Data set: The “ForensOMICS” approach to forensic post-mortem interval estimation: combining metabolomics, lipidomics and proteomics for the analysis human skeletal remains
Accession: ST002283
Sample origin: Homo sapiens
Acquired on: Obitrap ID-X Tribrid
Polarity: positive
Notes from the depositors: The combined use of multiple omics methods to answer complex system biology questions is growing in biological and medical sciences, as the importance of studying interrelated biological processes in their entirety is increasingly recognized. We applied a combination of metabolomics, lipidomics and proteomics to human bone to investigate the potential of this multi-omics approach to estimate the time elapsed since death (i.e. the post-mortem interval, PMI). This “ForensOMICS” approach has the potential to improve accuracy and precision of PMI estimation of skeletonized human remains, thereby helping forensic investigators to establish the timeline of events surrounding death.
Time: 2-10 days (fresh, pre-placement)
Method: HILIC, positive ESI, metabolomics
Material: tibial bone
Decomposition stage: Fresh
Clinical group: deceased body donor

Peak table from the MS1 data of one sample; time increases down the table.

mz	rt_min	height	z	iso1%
528.405	6.95	9.0e4	-	-
721.505	6.95	8.8e4	1	60
596.508	6.95	8.6e4	-	-
876.660	6.95	8.4e4	1	61
651.483	6.95	8.4e4	2	42
734.520	6.95	8.3e4	-	-
626.062	6.95	8.3e4	-	-
705.010	6.95	7.9e4	-	-
621.768	6.95	7.4e4	3	129
597.045	6.95	7.3e4	-	-
778.545	6.95	7.3e4	-	-
423.275	6.95	7.2e4	-	-
139.123	6.95	6.7e4	-	-
240.180	6.95	6.6e4	-	-
822.572	6.95	6.4e4	-	-
727.024	6.95	6.1e4	-	-
274.273	6.95	5.7e4	-	-
422.384	6.95	5.3e4	-	-
226.118	6.95	5.3e4	-	-
598.084	6.95	5.1e4	-	-
804.489	6.95	5.1e4	-	-
607.762	6.95	4.9e4	-	-
924.639	6.95	4.8e4	-	-
865.594	6.95	4.7e4	-	-
698.382	6.95	4.7e4	-	-
272.123	6.95	4.6e4	-	-
147.112	6.95	4.3e4	-	-
288.166	6.96	2.2e5	-	-
880.111	6.96	8.9e4	-	-
749.037	6.96	8.7e4	-	-
399.198	6.96	7.0e4	-	-
580.428	6.96	6.8e4	-	-
286.175	6.96	6.3e4	-	-
695.508	6.96	5.2e4	2	85
327.166	6.96	4.9e4	-	-
673.495	6.96	4.7e4	-	-
430.264	6.96	4.5e4	-	-
651.119	6.96	4.4e4	3	83
203.102	6.97	1.3e5	-	-
173.460	6.98	2.5e5	-	-
538.344	6.98	6.4e4	-	-
140.959	6.98	5.3e4	-	-
262.164	7.01	7.7e4	-	-
835.584	7.02	1.8e5	-	-
112.050	7.02	1.3e5	-	-
902.124	7.02	7.4e4	-	-
483.255	7.02	6.5e4	-	-
270.112	7.02	6.1e4	-	-
607.456	7.02	5.5e4	2	40
907.560	7.02	4.7e4	-	-
132.113	7.03	2.9e5	-	-
173.459	7.03	1.7e5	-	-
146.117	7.03	1.2e5	-	-
177.065	7.03	1.0e5	-	-
525.265	7.03	7.9e4	-	-
178.143	7.03	6.2e4	-	-
155.081	7.03	6.2e4	-	-
594.946	7.03	6.0e4	-	-
554.392	7.03	5.1e4	-	-
636.444	7.03	5.0e4	-	-
268.201	7.06	5.8e4	-	-
239.186	7.07	1.0e5	-	-
312.155	7.07	6.4e4	-	-
330.165	7.07	3.3e5	1	15
144.076	7.07	8.6e4	-	-
352.147	7.09	4.5e4	-	-
275.171	7.11	5.6e4	-	-
138.055	7.12	8.5e4	-	-
127.086	7.13	8.6e4	-	-
226.154	7.13	5.6e4	-	-
126.055	7.15	3.1e5	-	-
217.154	7.16	5.7e4	-	-
659.313	7.16	5.0e4	-	-
369.177	7.18	5.3e4	-	-
302.207	7.18	4.7e4	-	-
573.298	7.19	4.7e4	-	-
173.139	7.22	9.0e4	-	-
113.070	7.22	4.9e4	-	-
425.214	7.23	1.1e5	-	-
183.112	7.23	5.1e4	-	-
141.958	7.26	2.4e5	-	-
182.984	7.26	1.2e5	-	-
124.087	7.26	7.7e4	-	-
159.969	7.26	6.8e4	-	-
708.442	7.27	4.8e4	-	-
713.312	7.28	2.7e5	1	38
181.025	7.28	1.2e5	-	-
183.023	7.28	5.4e4	-	-
658.477	7.28	4.8e4	-	-
752.468	7.28	4.5e4	-	-
680.488	7.28	4.4e4	2	76
126.055	7.30	3.3e5	-	-
570.711	7.30	1.5e5	1	21
708.694	7.30	5.0e4	-	-
346.183	7.30	4.6e4	-	-
150.077	7.30	3.1e5	-	-
330.165	7.30	1.1e5	-	-
730.456	7.30	6.9e4	-	-
636.465	7.30	6.3e4	-	-
746.529	7.30	6.0e4	2	74
